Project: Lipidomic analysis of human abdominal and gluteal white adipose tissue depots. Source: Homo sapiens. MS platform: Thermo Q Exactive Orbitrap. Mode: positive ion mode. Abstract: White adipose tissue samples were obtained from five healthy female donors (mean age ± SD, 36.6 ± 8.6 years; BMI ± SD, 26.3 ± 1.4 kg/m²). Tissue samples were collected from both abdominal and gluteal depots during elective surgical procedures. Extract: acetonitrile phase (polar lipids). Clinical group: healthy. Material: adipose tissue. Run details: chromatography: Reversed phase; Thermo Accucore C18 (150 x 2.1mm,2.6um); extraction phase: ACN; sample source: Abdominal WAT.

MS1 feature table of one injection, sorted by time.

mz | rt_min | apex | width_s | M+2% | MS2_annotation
316.212 | 0.76 | 1.7e8 | 8 | - |
599.391 | 0.76 | 6.8e7 | 8 | 8 |
300.199 | 0.76 | 4.4e7 | 8 | - |
555.365 | 0.76 | 3.6e7 | 8 | 7 |
278.186 | 0.76 | 2.7e7 | 8 | - |
485.360 | 0.76 | 2.5e7 | 8 | 5 | C26H49N2O6+
272.186 | 0.76 | 1.5e7 | 8 | - | C14H26NO4+
360.239 | 0.76 | 1.3e7 | 8 | - | C18H34NO6+
302.197 | 0.76 | 9.0e6 | 8 | - |
441.333 | 0.76 | 8.7e6 | 8 | 5 | C24H45N2O5+
346.223 | 0.76 | 8.5e6 | 8 | - | C17H32NO6+
643.418 | 0.76 | 5.1e6 | 8 | 13 |
330.228 | 0.76 | 3.6e6 | 11 | - | C17H32NO5+
743.433 | 0.76 | 2.4e6 | 8 | - |
322.714 | 0.76 | 2.1e6 | 8 | - |
350.207 | 0.76 | 1.8e6 | 8 | - |
629.402 | 0.76 | 1.4e6 | 8 | - |
344.228 | 0.76 | 1.4e6 | 8 | - |
529.386 | 0.76 | 1.4e6 | 8 | - |
388.255 | 0.76 | 1.3e6 | 8 | - |
390.249 | 0.76 | 1.2e6 | 11 | - |
274.202 | 0.76 | 1.1e6 | 8 | - |
283.176 | 0.76 | 1.1e6 | 11 | - |
362.927 | 0.76 | 1.0e6 | 11 | - |
476.308 | 0.76 | 1.0e6 | 8 | - |
432.281 | 0.76 | 1.0e6 | 11 | - |
372.722 | 0.76 | 8.4e5 | 8 | - |
520.334 | 0.76 | 7.2e5 | 8 | - |
257.163 | 0.81 | 2.7e8 | 8 | 1 |
491.337 | 0.81 | 1.3e8 | 8 | 5 |
273.137 | 0.81 | 3.7e7 | 8 | 8 |
507.311 | 0.81 | 4.3e6 | 8 | - |
268.191 | 0.81 | 2.5e6 | 11 | - | C15H26NO3+
305.158 | 0.81 | 2.1e6 | 11 | - |
298.190 | 0.81 | 2.0e6 | 8 | - |
418.344 | 0.81 | 1.7e6 | 11 | - | C25H44N3O2+
258.160 | 0.81 | 1.5e6 | 8 | - |
430.915 | 0.81 | 7.0e5 | 13 | - |
469.355 | 0.85 | 1.1e7 | 11 | - |
251.176 | 0.85 | 1.0e7 | 13 | - | Lidocaine-N-Oxide, C14H22N2O2 [M+H]+
